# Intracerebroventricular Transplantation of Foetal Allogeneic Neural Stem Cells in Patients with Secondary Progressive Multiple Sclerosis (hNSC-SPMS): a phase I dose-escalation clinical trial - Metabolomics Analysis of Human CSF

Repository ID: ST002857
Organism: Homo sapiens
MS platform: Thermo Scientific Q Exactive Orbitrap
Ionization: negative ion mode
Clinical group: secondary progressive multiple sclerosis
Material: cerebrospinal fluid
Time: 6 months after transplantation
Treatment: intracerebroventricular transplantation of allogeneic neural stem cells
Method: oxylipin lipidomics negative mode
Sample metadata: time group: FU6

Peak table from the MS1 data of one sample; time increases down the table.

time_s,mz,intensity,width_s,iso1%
207,161.0121,4.3e4,2,-
207,123.9008,3.7e4,13,-
207,148.9176,3.5e4,5,-
207,155.0702,3.5e4,3,-
207,455.0444,2.7e4,2,-
207,183.1021,2.6e4,4,-
208,185.0810,4.5e4,5,-
208,217.1116,4.3e4,6,-
208,169.0860,3.8e4,5,-
208,156.9981,3.4e4,9,-
208,243.1601,2.5e5,5,16
208,150.0661,6.6e4,3,-
208,180.9227,3.6e4,6,-
208,595.1213,3.4e4,12,-
208,167.0817,3.4e4,35,-
208,310.9309,3.0e4,6,-
208,178.9481,2.8e4,8,-
208,658.1579,4.3e4,17,-
208,261.9417,3.6e4,4,-
208,179.0704,3.3e4,13,-
208,136.8934,2.8e4,9,-
208,431.1232,2.5e4,22,-
209,346.0540,1.1e5,2,-
209,494.1100,9.0e4,3,35
209,222.9372,6.2e4,3,-
209,102.9321,2.8e4,5,-
209,451.9690,2.2e4,4,-
209,158.8921,4.7e4,19,-
209,102.9554,3.8e4,56,-
209,146.9376,3.5e4,20,-
209,157.0496,3.1e4,29,-
209,204.9661,3.0e4,2,-
209,150.0550,2.8e4,25,-
209,113.0231,2.7e4,13,-
209,358.0138,2.4e4,2,-
209,124.0392,2.3e4,8,-
209,174.0011,2.3e4,29,-
209,223.3794,1.9e5,2,-
209,498.0934,8.2e4,18,-
209,283.1919,5.1e4,6,-
